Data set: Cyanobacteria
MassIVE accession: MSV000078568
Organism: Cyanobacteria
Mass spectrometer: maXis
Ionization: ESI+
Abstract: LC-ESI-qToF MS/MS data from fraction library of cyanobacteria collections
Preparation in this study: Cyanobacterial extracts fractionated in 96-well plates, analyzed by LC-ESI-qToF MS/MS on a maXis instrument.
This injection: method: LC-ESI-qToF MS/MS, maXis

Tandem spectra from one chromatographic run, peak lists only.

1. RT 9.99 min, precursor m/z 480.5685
Peak m/z	norm. int. %
75.0660	65.3
113.0953	72.3
183.0720	50.0
184.8889	48.6
208.1949	48.6
242.2906	68.1
243.1765	50.0
249.0309	58.3
282.8549	51.4
297.2158	100.0
313.2167	58.3
327.2204	58.3
360.2487	55.6
463.3574	38.9
477.6713	48.6
478.5275	93.1

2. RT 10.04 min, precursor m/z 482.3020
Peak m/z	norm. int. %
103.0522	3.5
105.0690	11.2
127.0745	3.6
149.0208	3.8
163.0750	3.3
219.0582	3.7
226.9473	5.4
239.1457	3.9
242.2955	4.5
256.2944	3.7
258.9139	4.3
261.9492	4.0
274.1588	4.1
277.0533	3.4
284.1409	5.7
285.2462	3.3
285.8109	3.6
298.2256	3.4
300.1657	3.7
362.1907	8.8
373.2724	3.9
377.2139	3.4
378.2192	13.1
379.2224	7.2
381.2865	4.1
381.3138	3.2
405.7835	3.9
412.9961	5.1
429.7094	3.6
461.3407	4.1
463.3475	4.5
463.3848	3.5
479.5474	4.5
480.1316	3.3
480.3190	5.8
480.5485	100.0

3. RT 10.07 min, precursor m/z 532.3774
Peak m/z	norm. int. %
128.9502	51.9
158.9620	40.5
171.0780	49.4
174.9921	63.3
185.9075	70.9
190.8987	49.4
226.9500	100.0
249.1560	53.2
329.2393	82.3
361.2080	54.4
364.8638	57.0
453.7900	70.9
471.7897	46.8
490.3290	58.2
492.0714	51.9
522.3658	62.0
529.3892	44.3
529.5518	49.4
530.3295	44.3
530.3701	86.1
530.5250	41.8
530.5679	48.1
530.8751	70.9

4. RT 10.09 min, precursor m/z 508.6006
Peak m/z	norm. int. %
135.1320	69.6
155.1769	65.2
177.1023	71.0
226.9534	85.5
256.3032	63.8
257.2448	52.2
265.1708	84.1
273.9710	63.8
284.3293	58.0
291.1559	73.9
303.8922	52.2
368.1679	55.1
371.1528	59.4
371.8203	68.1
373.7148	59.4
394.8484	50.7
397.2244	34.8
401.1580	58.0
439.1388	56.5
442.8630	68.1
452.2655	68.1
452.7863	55.1
471.0902	65.2
471.1550	55.1
484.2532	75.3
505.4021	52.2
506.5600	100.0

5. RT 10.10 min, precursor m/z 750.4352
Peak m/z	norm. int. %
135.1182	5.6
148.9941	5.7
216.1409	5.5
219.1712	5.6
226.9499	5.3
229.9225	5.0
301.3577	5.9
329.2354	6.6
353.1363	4.9
361.4468	6.9
381.2788	5.5
431.2953	7.7
437.2265	5.3
444.7708	6.5
465.2053	4.1
495.5617	5.9
499.2995	6.0
509.8417	5.6
546.1637	5.2
581.2711	5.3
589.8102	4.9
636.6854	6.6
637.7253	5.7
693.3374	4.1
695.3505	6.3
709.3791	100.0
709.6238	4.9
710.3826	49.8
711.3806	52.7
712.3802	19.6
713.3981	7.7
733.3629	5.9
747.5582	5.2
748.5629	4.6

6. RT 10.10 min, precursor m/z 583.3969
Peak m/z	norm. int. %
95.0296	18.3
147.1220	12.0
175.1055	11.7
227.0973	11.7
242.9156	11.1
243.1372	9.9
282.3111	12.0
283.1671	100.0
284.1685	37.1
285.1700	13.2
286.1756	12.0
310.2118	14.4
310.9063	14.4
314.8423	11.4
339.2251	11.4
340.2379	15.6
359.2743	12.3
361.2145	43.1
362.1359	12.6
362.2030	19.8
362.9213	10.8
482.2973	10.8
494.1891	10.5
540.7165	10.8
541.4665	11.7
549.3826	10.8
554.3716	12.0
555.3741	19.2
556.4094	9.6
581.3408	10.8

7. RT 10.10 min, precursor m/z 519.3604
Peak m/z	norm. int. %
107.0834	50.0
164.9562	47.3
165.0892	64.9
181.9425	59.5
206.8871	47.3
231.0556	47.3
235.9187	62.2
252.8647	50.0
264.8727	77.1
268.2882	48.6
270.3100	55.4
271.2729	63.5
345.2403	52.7
355.2686	51.4
440.3451	51.4
475.0947	50.0
501.3251	62.2
516.5735	82.5
517.0577	55.4
517.3335	100.0
517.4243	63.5
517.5230	93.3

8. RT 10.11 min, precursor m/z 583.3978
Peak m/z	norm. int. %
107.0855	7.3
179.0706	8.2
187.1500	11.7
191.9454	9.6
242.9218	7.5
283.1145	6.6
283.1666	100.0
284.1693	17.3
309.8824	6.6
319.8987	7.5
329.2355	7.3
330.2695	7.7
339.2270	24.9
340.2382	12.7
361.2132	63.8
362.2146	20.1
362.9242	14.3
368.9973	8.7
378.9016	7.7
388.8559	6.6
428.5222	10.1
445.3294	7.3
446.8849	8.0
449.7759	6.6
458.8033	9.8
460.3308	6.6
516.3294	7.5
525.3505	6.8
527.4237	7.0
545.1456	9.1
548.3429	9.8
555.3717	10.8
556.3771	15.2
568.2684	7.3
581.3669	9.4
581.4363	13.3

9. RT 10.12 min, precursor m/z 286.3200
Peak m/z	norm. int. %
163.1387	70.0
174.1088	60.0
177.8607	70.0
218.1177	100.0
268.2948	58.3
284.2938	55.0
284.3462	58.3

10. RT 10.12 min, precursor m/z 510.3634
Peak m/z	norm. int. %
143.0847	5.5
210.1233	8.1
215.9595	6.5
226.9516	6.7
232.1249	5.8
240.2706	5.5
256.3040	5.6
257.2557	6.5
270.3132	4.9
284.3026	8.0
306.8835	5.5
319.8168	7.3
326.8062	5.5
334.0748	6.4
371.8127	7.1
408.7883	5.6
453.7751	8.0
468.3037	5.8
471.0889	4.1
471.7927	5.8
472.0974	5.8
482.8134	5.6
489.8010	5.6
490.5285	5.3
499.3462	5.6
499.8557	14.8
500.8485	5.6
507.2949	4.1
508.3136	5.9
508.5797	100.0

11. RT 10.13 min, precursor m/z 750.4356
Peak m/z	norm. int. %
215.1122	4.9
226.9523	4.6
227.0764	5.6
267.1777	5.3
289.1151	4.9
294.9483	7.3
350.8697	4.6
363.1555	5.4
381.1935	4.6
393.2603	4.9
413.2795	6.5
457.8531	5.4
459.3223	6.5
467.5460	4.9
475.3681	5.2
480.7644	5.6
509.9137	5.0
521.2391	5.2
551.7318	4.6
598.8891	5.6
653.3137	4.9
670.1707	5.7
693.3527	12.9
694.7535	4.8
695.3534	9.2
702.4394	5.0
708.1534	4.9
709.3790	100.0
709.5100	5.6
710.3810	30.9
711.2906	6.0
711.3768	42.5
712.3806	18.9
713.3848	8.8
747.8544	7.0
748.4893	4.6

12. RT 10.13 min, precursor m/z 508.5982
Peak m/z	norm. int. %
158.9606	79.2
185.0728	75.5
226.9491	88.7
229.1596	94.3
232.2099	77.4
255.3045	100.0
288.9155	75.5
306.9010	71.7
330.2370	67.9
336.2465	90.6
338.2715	83.0
351.1456	88.7
397.2212	73.6
398.2334	67.9
400.2063	81.2
445.3126	83.0
465.5512	66.1
493.1589	79.2
499.3508	60.4
506.2976	71.7
506.5673	54.7

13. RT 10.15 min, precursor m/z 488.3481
Peak m/z	norm. int. %
148.9334	39.8
216.9259	47.7
243.9497	43.2
353.8024	52.3
359.7725	60.3
363.1783	43.2
404.7619	43.2
474.3792	44.3
478.3522	40.9
485.2517	35.2
485.3568	55.7
485.5331	45.5
486.3380	72.8
486.3667	100.0
486.4205	37.5
486.5024	34.1

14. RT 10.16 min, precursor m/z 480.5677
Peak m/z	norm. int. %
133.0934	33.3
135.0792	27.9
177.0855	44.2
180.0739	31.8
181.0742	38.7
181.2055	31.8
196.0989	37.2
210.9990	27.9
228.1490	31.0
241.1575	34.9
254.2790	29.4
268.1488	36.4
284.1556	31.0
295.2089	31.8
311.2372	31.0
313.2180	33.3
320.8632	30.2
327.2407	30.2
340.2300	36.4
353.2383	29.4
377.2062	27.1
378.2236	32.5
421.2934	31.0
422.3243	37.2
423.3148	38.7
439.2569	27.9
441.3297	28.7
447.3231	52.7
448.3321	27.9
449.3389	28.7
461.3355	79.1
463.3486	100.0
463.4376	38.0
471.3378	29.4
477.3557	37.2
478.4772	30.2

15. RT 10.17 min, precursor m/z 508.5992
Peak m/z	norm. int. %
188.0993	68.5
226.9487	57.4
255.2861	74.0
256.2601	79.6
276.2331	72.2
302.1746	100.0
307.9003	61.1
320.1879	70.4
329.2519	51.8
471.1118	74.0
492.3914	85.2
505.2962	74.0

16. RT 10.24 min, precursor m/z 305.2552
Peak m/z	norm. int. %
162.9030	46.3
167.9942	61.2
195.1156	59.7
207.1219	100.0
235.1244	55.3
238.9179	56.7
243.2103	68.7
261.8912	61.2
270.8796	56.7
272.8815	52.2
293.6779	58.2
303.1479	68.7

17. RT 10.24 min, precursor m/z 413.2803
Peak m/z	norm. int. %
212.1564	16.2
303.1397	16.9
334.2638	18.4
372.1772	14.7
382.3210	16.5
410.4679	54.1
411.2586	14.3
411.3007	19.2
411.3384	11.3
411.4735	100.0

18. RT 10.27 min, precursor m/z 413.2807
Peak m/z	norm. int. %
135.0532	45.1
254.2811	31.3
399.2702	29.0
410.4740	100.0
411.1331	27.5
411.1614	29.8
411.3041	51.2
411.4751	66.4

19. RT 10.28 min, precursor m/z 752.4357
Peak m/z	norm. int. %
158.9598	5.9
198.9654	7.1
226.9465	12.3
245.0543	6.6
259.9106	6.6
261.0864	6.4
315.0487	4.8
335.0391	7.5
346.7875	7.5
362.9193	6.6
378.8997	7.0
391.9464	6.8
414.3113	8.1
430.9146	7.0
442.8541	7.3
447.8904	13.0
466.3539	6.4
481.3586	4.4
536.8905	7.3
592.8297	7.1
631.4175	4.8
685.4174	5.7
693.3386	11.4
709.3784	100.0
710.2196	7.0
710.3812	33.9
711.3766	74.6
711.4498	12.8
712.3771	19.2
713.3914	5.1
714.5067	7.3
740.8192	8.1
748.4556	7.5
749.5090	6.6
750.4027	4.8

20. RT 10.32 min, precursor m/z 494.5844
Peak m/z	norm. int. %
226.9485	100.0
242.2815	52.4
270.3094	45.5
492.5485	69.1

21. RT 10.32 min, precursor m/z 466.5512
Peak m/z	norm. int. %
167.0640	30.8
177.1100	33.6
214.2544	30.8
226.9411	24.5
242.2806	100.0
243.2890	26.6
262.0295	30.1
270.3096	45.5
296.1454	27.3
352.7981	21.0
362.9274	30.8
395.3622	25.9
454.5190	27.3
461.3342	25.9
464.3509	29.4
464.9708	46.9

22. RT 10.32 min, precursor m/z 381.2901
Peak m/z	norm. int. %
151.1077	64.8
167.0023	64.8
226.9457	68.5
272.8812	83.3
279.1174	88.9
298.8885	68.5
304.2597	90.8
311.1130	72.3
332.8203	81.5
338.2563	100.0
368.1445	87.1
379.2735	59.3

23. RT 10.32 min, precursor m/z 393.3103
Peak m/z	norm. int. %
59.9927	2.4
114.1367	2.4
121.0251	2.9
122.0322	2.4
149.0213	100.0
150.0238	10.5
158.9557	2.9
167.0315	14.1
168.0420	3.7
203.1337	2.7
214.1146	2.4
279.1528	3.7
282.1817	2.7
323.1494	2.2
333.2671	2.6
359.2323	2.6
377.8891	2.4

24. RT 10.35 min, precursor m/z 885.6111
Peak m/z	norm. int. %
226.9502	2.8
301.1381	3.0
413.2662	36.8
414.2688	7.1
494.5650	47.4
495.2986	100.0
495.5674	19.1
496.3012	34.7
496.5748	3.9
497.3029	6.2

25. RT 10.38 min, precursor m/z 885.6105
Peak m/z	norm. int. %
413.2650	10.0
414.2651	2.4
492.5493	3.1
493.5599	2.5
494.5649	100.0
495.2991	38.1
495.5671	43.7
496.3037	10.6
496.5691	7.0

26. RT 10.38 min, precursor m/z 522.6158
Peak m/z	norm. int. %
121.0869	32.5
184.8889	35.0
186.8864	35.0
216.9205	36.6
236.1792	28.5
242.2559	32.5
270.3143	30.9
271.3129	35.8
320.8542	36.6
388.8544	60.2
413.2668	36.6
414.2739	31.7
451.3781	23.6
456.8496	30.9
474.1766	35.8
501.3932	28.5
520.5813	100.0

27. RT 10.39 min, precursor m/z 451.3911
Peak m/z	norm. int. %
171.0063	2.9
189.0147	2.4
301.1409	4.9
302.1397	2.7
314.8395	2.3
396.0209	2.6
413.2661	100.0
413.3554	2.7
414.2707	13.0
431.2719	2.6
432.2764	2.3

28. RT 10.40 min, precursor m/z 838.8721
Peak m/z	norm. int. %
158.9638	7.6
226.9493	30.0
301.1396	11.8
329.2473	5.5
357.2294	6.9
362.9215	8.5
413.2654	100.0
413.3612	7.1
414.2665	18.5
415.2758	7.4
430.9059	3.8
431.2570	3.8
441.3406	6.2
445.3071	5.2
448.3680	6.5
451.2807	6.5
451.3747	51.1
452.3749	49.7
452.4659	4.6
452.5202	6.3
497.3855	5.5
560.1426	6.2
566.8280	6.5
566.8925	10.4
568.8912	12.8
569.7745	5.5
584.2513	6.3
634.8789	9.8
702.8601	12.3
703.8616	4.4
704.8799	6.0
792.3792	6.2

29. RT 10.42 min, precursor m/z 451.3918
Peak m/z	norm. int. %
301.1385	2.9
413.2647	100.0
414.2690	10.5
449.2080	2.6

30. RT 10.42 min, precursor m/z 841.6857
Peak m/z	norm. int. %
152.0859	5.3
158.9636	4.8
174.9372	4.5
195.0048	5.1
226.9506	24.1
228.9129	6.2
256.9197	4.7
261.1771	6.0
301.1414	6.6
320.8574	5.7
362.9214	5.5
375.2869	5.3
376.2167	4.5
379.9125	4.8
413.2658	100.0
414.2669	41.6
415.2743	5.7
416.2755	8.4
430.9025	11.2
451.3720	60.9
451.4358	4.7
452.3782	19.2
452.5370	8.1
453.3804	4.7
527.7900	4.6
545.4669	4.6
565.3358	5.5
566.8788	17.6
571.4429	6.3
582.8806	5.1
605.8949	5.3
634.8661	11.5
702.8603	7.1
709.9509	5.7
755.5366	5.1
777.5807	4.8

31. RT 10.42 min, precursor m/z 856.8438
Peak m/z	norm. int. %
158.9639	7.6
200.9586	5.0
226.9506	11.6
242.2835	5.5
243.9345	5.5
251.1525	4.5
281.1937	7.2
282.8716	5.7
294.9343	5.7
310.3384	4.8
311.0085	5.0
331.9757	6.0
340.2295	5.0
362.9212	7.2
405.6638	6.9
413.2622	6.7
414.8676	4.4
430.9088	7.8
433.3610	4.8
446.8811	4.9
451.3776	4.9
459.3284	5.0
466.0887	4.7
466.5312	100.0
467.1666	4.4
467.5337	55.1
468.5442	7.9
469.5498	4.3
475.9503	5.3
482.8401	4.8
515.6879	7.3
557.2488	4.4
583.8804	4.5
661.4151	4.4
688.4626	4.7
853.5726	9.9

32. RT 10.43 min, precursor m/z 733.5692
Peak m/z	norm. int. %
158.9619	69.3
172.1057	25.5
226.9500	100.0
252.8587	24.8
256.9548	24.2
339.2276	26.2
347.1776	24.8
348.1983	26.8
348.2897	22.9
350.8589	26.8
360.8005	23.5
362.9359	27.5
366.8978	29.4
369.1544	22.9
372.8463	24.8
399.2195	34.7
413.2581	58.2
430.9125	82.4
447.9063	20.3
498.8914	21.6
505.2954	27.5
522.5809	17.6
556.7516	19.6
628.5613	22.9
655.0830	26.2
688.4103	22.9
689.3873	22.9
702.8675	17.6
729.4936	22.9
730.5745	21.6
730.7952	26.2

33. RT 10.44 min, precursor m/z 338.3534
Peak m/z	norm. int. %
109.0966	31.5
111.0837	38.7
111.1186	35.5
112.1195	33.9
137.1270	34.7
149.1328	36.3
156.1326	33.9
182.9131	37.1
195.1672	37.9
209.1753	28.2
209.2185	34.7
223.2001	36.3
226.2148	35.5
240.2306	100.0
257.8456	30.7
269.2674	29.0
282.1590	33.1
295.1263	29.0
296.2921	33.9
297.3358	30.7
298.3100	28.2
303.3038	40.3
321.3168	93.6
321.7503	21.0
322.3155	27.4
336.1446	33.9

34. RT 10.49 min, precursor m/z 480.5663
Peak m/z	norm. int. %
121.0668	14.4
170.9948	11.8
189.0197	12.8
231.1252	12.1
235.1641	16.7
242.2816	16.7
242.9178	14.8
254.2845	12.8
255.2798	14.1
256.2625	24.3
256.2918	17.4
309.1784	11.8
312.3151	14.1
319.1513	13.1
341.2371	16.4
346.7433	14.4
378.1875	13.1
379.2565	11.5
413.2639	100.0
414.2683	33.4
415.2887	11.1
451.3641	13.4
463.3479	13.4
477.7750	12.1

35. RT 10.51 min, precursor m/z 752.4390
Peak m/z	norm. int. %
106.9516	14.1
188.0414	8.3
226.9490	28.3
228.9547	10.3
243.9309	7.7
252.8741	9.4
271.0958	10.3
305.0764	10.5
332.1456	8.3
360.2573	8.3
361.1932	10.3
362.9188	9.0
378.8923	8.6
413.2649	39.3
414.2704	15.8
415.1913	8.3
420.2232	9.7
433.1613	8.6
446.8172	7.9
468.5446	9.2
472.9105	8.6
553.2520	7.7
655.3280	9.0
685.4305	8.8
686.2489	9.9
693.3396	18.2
694.3754	8.8
709.3762	100.0
710.3768	67.2
711.3743	39.1
712.3821	25.3
713.3903	9.2
714.3877	6.8
748.8666	11.2
750.3979	7.3
750.7231	7.7

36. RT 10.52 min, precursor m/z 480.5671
Peak m/z	norm. int. %
97.8659	5.0
100.0498	7.0
149.8629	6.6
171.0706	4.5
185.8835	5.5
199.0305	5.2
217.0756	5.7
226.9503	5.5
228.2719	4.5
256.2662	4.7
256.3087	4.7
284.3297	4.9
297.2124	4.9
326.2167	5.9
369.7665	5.3
378.2122	4.7
383.2874	4.5
394.1730	5.3
395.2900	4.8
413.2649	100.0
413.6927	5.2
413.8426	4.9
414.2699	42.0
415.2672	20.6
418.2678	4.5
431.2752	5.2
445.3047	5.8
445.7879	6.1
447.3217	8.2
449.7384	4.9
460.2887	5.0
463.3660	10.7
464.4915	5.3
478.3329	4.8
478.4896	4.7
478.5440	5.4

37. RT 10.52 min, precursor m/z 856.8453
Peak m/z	norm. int. %
188.9681	5.2
226.9511	17.0
260.8845	5.2
270.8866	7.2
329.2290	6.2
350.8551	5.2
362.9339	5.9
383.2913	5.4
394.2283	5.7
399.2513	5.3
413.2682	16.5
414.2728	5.0
415.2772	5.4
444.2595	5.6
454.8391	6.7
463.3420	5.0
464.3886	6.0
465.2297	7.9
465.3670	5.0
465.4805	5.6
466.5344	100.0
467.5332	39.2
469.3148	4.7
469.5326	6.7
470.5639	5.3
498.9243	5.4
585.7962	5.4
611.8277	6.4
647.4285	5.6
651.5676	6.6
713.3810	5.0
719.8391	5.2
786.6630	7.0
789.4902	5.4
853.5419	6.9
854.6203	8.0

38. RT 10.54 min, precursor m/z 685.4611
Peak m/z	norm. int. %
140.1406	14.6
155.8571	12.0
216.9142	12.3
226.9472	100.0
236.1543	14.2
242.9312	15.5
265.1385	13.9
265.9689	14.9
283.1728	12.7
292.1830	13.0
294.9279	12.3
298.8806	16.1
312.9136	12.3
320.8571	13.9
334.8283	16.5
336.9185	15.2
352.2393	12.7
352.8934	12.7
362.9223	13.0
413.2645	15.5
414.2958	13.9
414.7618	12.3
423.1178	12.7
430.9059	17.1
445.3097	12.7
446.3423	26.3
515.8819	17.7
537.5326	18.0
550.7512	17.4
598.3828	14.9
612.4230	12.3
621.3592	12.3
622.8253	12.7
643.4231	13.6
667.3245	12.3
680.9467	17.4

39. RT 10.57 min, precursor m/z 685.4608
Peak m/z	norm. int. %
90.9742	18.3
119.1236	19.2
144.1009	17.0
162.1109	19.2
166.0934	17.4
216.9143	21.4
226.9504	100.0
294.9455	16.5
310.8962	20.1
346.7921	17.9
362.9267	35.3
399.2831	18.3
402.9425	21.4
408.3502	17.0
410.3153	27.7
413.2695	23.7
413.8669	17.9
414.2881	18.3
416.7711	19.6
430.9025	17.0
431.2859	18.8
446.3485	17.4
465.3714	24.1
472.9027	17.9
474.3793	31.7
502.5164	21.9
511.2321	27.7
537.5377	17.9
545.3369	18.8
550.7540	19.2
553.7868	19.6
608.8823	17.9
627.1106	17.4
669.1672	18.3
682.3983	17.0
683.5034	21.0

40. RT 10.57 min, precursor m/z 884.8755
Peak m/z	norm. int. %
116.0546	4.2
149.0259	5.2
158.9624	4.0
207.1624	3.9
226.9490	28.9
227.9503	4.5
237.1649	5.7
242.9241	7.0
253.7805	7.6
281.0602	4.2
320.8569	3.9
362.9269	3.6
363.9266	4.0
413.2620	7.0
414.2800	6.0
414.7807	3.8
457.8281	4.2
472.9070	4.0
493.3186	4.6
494.5641	100.0
495.5677	30.3
496.3160	4.9
496.5795	11.5
497.5729	4.3
524.8540	4.6
592.8167	6.5
609.3932	4.0
624.2324	4.2
625.7202	3.9
677.3268	5.0
700.6689	3.9
744.8397	3.6
787.8525	3.9
881.5848	3.7
882.5830	6.8
882.6370	5.7
